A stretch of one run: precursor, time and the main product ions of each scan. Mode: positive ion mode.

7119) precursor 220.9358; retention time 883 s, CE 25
strong (>30%): 90.9776
weak (<5%): 93.0709 133.1015 147.1175 161.0968 175.1126 175.1502 178.9762 179.1065 203.1082 203.1807

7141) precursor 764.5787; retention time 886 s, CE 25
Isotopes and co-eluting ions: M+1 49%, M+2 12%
strong (>30%): 102.1287
weak (<5%): 87.8890 378.1812 491.3759 621.4518 623.5074

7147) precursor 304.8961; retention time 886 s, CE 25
strong (>30%): 90.9776
medium (5-30%): 236.9084
weak (<5%): 80.9488 91.0557 92.8636 106.9517 143.0017 161.9447

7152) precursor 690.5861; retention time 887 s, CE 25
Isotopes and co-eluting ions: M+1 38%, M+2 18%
strong (>30%): 81.0706 95.0862 109.1016 123.1179 135.0813 135.1183 137.1326 149.1329 151.0756 161.0970 163.1488 177.0917 177.1637 187.1127 191.1073 191.1801 203.1065 205.1224 205.1955 219.1387 247.2437 690.5823

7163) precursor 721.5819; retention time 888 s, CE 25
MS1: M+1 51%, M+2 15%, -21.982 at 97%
strong (>30%): 397.2761 721.5820
medium (5-30%): 397.3339
weak (<5%): 98.1268 347.2943 454.2829

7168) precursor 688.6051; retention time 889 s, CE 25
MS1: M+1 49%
strong (>30%): 102.1288 688.6009
medium (5-30%): 89.0606 133.0868 177.1135 230.0119 240.0940 330.0876

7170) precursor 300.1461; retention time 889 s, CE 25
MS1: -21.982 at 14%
strong (>30%): 300.1458
weak (<5%): 75.0344 89.0605 95.0863 110.9215 123.1177 124.1550 135.9282 153.8495 247.1715 265.1814 265.2173 283.1899

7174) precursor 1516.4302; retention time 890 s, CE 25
strong (>30%): 299.0637 355.0710 359.0302
medium (5-30%): 91.0583 167.0563 225.0442 231.5090 239.0975 285.0101 297.4796 371.1050 373.0826 415.0379 429.0918
weak (<5%): 87.6340 108.2377 197.1862 301.5362 411.2396 476.2935 485.3827 651.5344

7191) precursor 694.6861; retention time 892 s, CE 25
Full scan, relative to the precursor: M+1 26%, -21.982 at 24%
strong (>30%): 264.2697 632.6378
medium (5-30%): 252.2695 282.2798 614.6234
weak (<5%): 81.1041 247.2365 264.3025 492.2356

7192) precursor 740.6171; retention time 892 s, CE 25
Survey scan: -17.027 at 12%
strong (>30%): 672.6295
weak (<5%): 88.1132

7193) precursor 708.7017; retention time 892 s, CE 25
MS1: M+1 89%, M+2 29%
strong (>30%): 495.2653 551.3342 607.3921 663.4578
medium (5-30%): 110.9210 458.2777 520.2346 706.7151

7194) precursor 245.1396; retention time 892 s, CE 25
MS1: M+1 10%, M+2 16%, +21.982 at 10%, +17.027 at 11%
strong (>30%): 97.1022 125.0969 189.1131 245.1382
medium (5-30%): 81.0709 83.0865 93.0711 95.0865 107.0866 111.0447 111.0815 125.0604 133.1021 143.0710 147.1175 153.0922 157.0881 161.1335 171.1026 185.0822 203.1295 227.1294

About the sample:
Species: Mus musculus
Mass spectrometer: Thermo Q Exactive Plus Orbitrap
Material: liver
Treatment: normal diet
Time: 16 weeks
Genotype: LBP overexpression knock-in (LBP KI/KI)
Method: positive mode, reversed phase C18
Data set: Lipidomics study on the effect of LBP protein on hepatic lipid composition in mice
